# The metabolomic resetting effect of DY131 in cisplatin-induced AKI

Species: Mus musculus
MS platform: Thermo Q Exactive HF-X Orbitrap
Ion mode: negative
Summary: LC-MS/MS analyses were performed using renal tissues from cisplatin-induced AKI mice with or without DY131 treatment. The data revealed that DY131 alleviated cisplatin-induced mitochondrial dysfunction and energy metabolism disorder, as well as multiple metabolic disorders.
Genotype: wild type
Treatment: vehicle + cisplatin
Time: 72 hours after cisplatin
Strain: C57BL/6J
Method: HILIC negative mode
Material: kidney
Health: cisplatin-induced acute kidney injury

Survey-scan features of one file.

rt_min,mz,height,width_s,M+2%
7.13,287.049,9.1e4,4,-
7.13,314.965,6.0e4,7,-
7.13,190.035,6.0e4,5,-
7.13,172.024,5.1e4,4,-
7.13,163.024,5.1e4,6,-
7.13,162.055,2.6e4,6,-
7.13,313.969,1.8e4,6,-
7.13,127.896,1.7e4,22,-
7.14,136.963,2.5e5,15,-
7.14,300.085,1.8e5,4,-
7.14,619.069,5.9e4,5,-
7.14,118.040,3.1e4,10,-
7.14,327.001,2.4e4,12,-
7.14,108.044,1.6e4,6,-
7.16,382.100,2.4e5,4,-
7.16,226.048,2.2e5,5,-
7.16,245.077,2.0e5,7,-
7.16,203.030,1.4e5,4,-
7.16,196.985,1.1e5,6,-
7.16,262.093,5.6e4,4,-
7.16,214.996,3.7e4,4,-
7.16,138.969,2.6e4,6,-
7.17,116.070,2.8e5,6,-
7.17,142.050,2.4e5,5,-
7.17,315.081,3.3e4,4,-
7.17,168.102,1.9e4,6,-
7.17,477.075,1.8e4,10,-
7.19,96.968,1.4e5,42,-
7.19,182.042,1.1e5,5,-
7.19,373.038,6.9e4,3,-
7.19,304.139,6.7e4,3,-
7.19,406.038,2.7e4,5,-
7.19,211.996,1.9e4,8,-
7.20,468.032,2.5e5,5,-
7.20,157.122,6.2e4,21,-
7.20,490.014,4.8e4,4,-
7.24,226.995,9.5e4,5,-
7.24,231.062,2.6e4,4,-
7.24,284.267,1.6e4,14,-
7.25,140.011,5.5e4,4,-
7.25,418.041,3.8e4,9,-
7.25,189.051,3.2e4,4,-
7.25,233.154,2.1e4,4,-
7.25,241.011,1.3e4,6,-
7.27,386.033,7.3e4,4,-
7.27,159.065,2.4e4,14,-
7.27,164.034,2.0e4,13,-
7.27,269.212,1.4e4,15,-
7.28,542.081,7.1e4,5,-
7.28,243.027,1.6e4,5,-
7.30,296.037,1.6e5,7,-
7.30,298.033,4.1e4,6,-
7.30,323.028,3.1e4,4,-
7.30,118.040,2.6e4,16,-
7.30,404.105,2.0e4,4,-
7.30,160.910,1.8e4,18,-
7.30,174.040,1.7e4,13,-
7.31,257.007,9.1e4,6,-
7.31,329.011,7.1e4,6,-
7.31,172.957,6.7e4,24,-
7.31,196.994,2.6e4,8,-
7.31,318.019,1.2e4,5,-
7.31,330.060,1.1e4,6,-
7.33,317.135,8.3e4,4,-
7.33,274.104,5.3e4,6,-
7.33,258.038,3.2e4,4,-
7.33,449.079,2.3e4,6,-
7.33,272.089,1.9e4,9,-
7.33,282.252,1.8e4,12,-
7.33,270.002,1.3e4,17,-
7.33,237.966,1.3e4,4,-
7.35,234.061,9.4e4,5,-
7.35,307.114,7.8e4,6,-
7.35,158.009,7.3e4,5,-
7.35,321.086,5.7e4,5,-
7.35,192.987,1.5e4,8,-
7.35,209.045,1.3e4,9,-
7.35,418.543,1.3e4,10,-
7.36,188.962,5.9e4,8,-
7.36,219.062,4.3e4,4,-
7.36,388.095,2.7e4,4,-
7.36,266.940,1.6e4,8,-
7.36,108.044,1.3e4,17,-
7.38,185.056,1.7e5,4,-
7.38,168.006,8.5e4,8,-
7.38,202.035,4.8e4,4,-
7.38,169.086,1.3e4,8,-
7.39,573.075,8.7e4,6,-
7.39,227.103,5.2e4,6,-
7.39,260.956,3.4e4,4,-
7.39,353.077,2.3e4,4,-
7.39,338.001,1.5e4,6,-
7.39,106.040,1.3e4,15,-
7.41,580.046,6.3e4,5,-
7.41,191.019,5.0e4,25,-
7.41,288.949,3.9e4,14,-
7.41,395.021,1.7e4,7,-
7.41,320.055,1.2e4,8,-
7.41,270.938,9.2e3,6,-
7.42,403.555,5.8e4,5,-
7.42,180.062,5.3e4,8,-
7.42,506.102,5.3e4,11,-
7.42,458.048,3.9e4,3,-
7.42,158.910,2.1e4,10,-
7.42,452.044,1.8e4,5,-
7.42,304.114,1.5e4,7,-
7.42,235.181,9.2e3,13,-
7.44,279.071,8.3e4,4,-
7.44,300.109,3.0e4,4,-
7.44,335.005,1.6e4,4,-
7.46,516.052,1.2e5,7,-
7.46,283.104,6.9e4,5,-
7.46,82.953,4.2e4,22,-
7.46,497.023,2.6e4,4,-
7.46,246.073,1.7e4,4,-
7.46,233.154,1.6e4,8,-
7.46,237.870,1.1e4,7,-
7.47,356.109,2.7e5,5,-
7.47,241.022,1.3e5,5,-
7.47,498.042,5.0e4,9,-
7.47,528.052,3.7e4,9,-
7.47,309.856,2.0e4,9,-
7.47,480.075,2.0e4,5,-
7.47,162.892,1.3e4,6,-
7.47,314.857,1.2e4,6,-
7.47,208.001,9.5e3,5,-
7.49,557.079,1.0e5,5,-
7.49,188.019,7.3e4,4,-
7.49,501.053,6.2e4,5,-
7.49,483.042,5.2e4,4,-
7.49,546.063,4.9e4,9,-
7.49,210.972,2.3e4,12,-
7.49,310.174,1.1e4,5,-
7.50,319.009,8.1e4,5,-
7.50,424.049,7.9e4,5,-
7.50,253.086,4.6e4,4,-
7.50,428.059,4.1e4,3,-
7.50,325.183,2.2e4,6,-
7.50,310.854,2.1e4,7,-
7.50,196.001,1.1e4,9,-
7.52,95.951,4.3e4,31,-
7.52,138.969,3.7e4,17,-
7.54,251.958,2.3e5,3,-
7.54,444.022,1.9e5,5,-
7.54,184.001,5.0e4,8,-
7.55,96.696,7.3e4,7,-
7.55,174.003,5.9e4,3,-
7.55,166.050,5.4e4,53,-
7.55,232.883,5.0e4,5,-
7.55,86.024,3.9e4,6,-
7.55,248.983,2.8e4,12,-
7.55,164.071,2.4e4,19,-
7.57,176.916,2.5e5,4,-
7.57,195.926,2.0e5,4,-
7.57,496.072,1.4e5,5,-
7.57,79.956,1.1e5,6,-
7.57,287.017,8.3e4,6,-
7.57,336.037,6.3e4,4,-
7.57,168.990,5.1e4,10,-
7.57,328.940,5.0e4,5,-
7.57,336.859,3.2e4,7,-
7.57,162.055,2.4e4,32,-
7.58,253.038,1.3e5,4,-
7.58,116.070,1.2e5,183,-
7.58,726.022,8.0e4,5,-
7.58,241.012,4.5e4,8,-
7.58,506.102,4.4e4,7,-
7.58,250.144,3.2e4,25,-
7.60,266.958,7.9e4,8,-
7.61,430.038,2.8e5,4,-
7.61,540.054,1.5e5,4,-
7.61,662.102,7.3e4,3,-
7.61,359.050,6.2e4,5,-
7.61,261.001,5.0e4,11,-
7.61,296.914,4.6e4,6,-
7.63,254.958,9.9e4,5,-
7.63,322.044,4.7e4,8,-
7.63,102.055,3.2e4,10,-
7.63,241.217,1.6e4,14,-
7.64,333.058,2.7e5,3,-
7.64,310.993,5.1e4,7,-
7.64,242.006,3.8e4,16,-
7.64,156.000,3.7e4,25,-
7.64,218.006,2.4e4,14,-
7.64,177.039,2.0e4,7,-
7.64,370.961,1.9e4,6,-
7.64,308.978,1.7e4,7,-
7.66,154.061,1.3e5,33,-
7.66,278.967,6.0e4,7,-
7.66,260.088,3.7e4,4,-
7.66,336.023,2.9e4,5,-
7.68,207.991,2.2e5,13,-
7.68,326.978,1.2e5,5,-
7.68,338.934,3.0e4,8,-
7.68,158.909,2.7e4,13,-
7.69,420.996,2.1e5,5,-
7.69,618.085,2.7e4,4,-
7.71,372.023,7.5e4,3,-
7.71,212.056,2.9e4,5,-
7.72,398.015,7.3e4,7,-
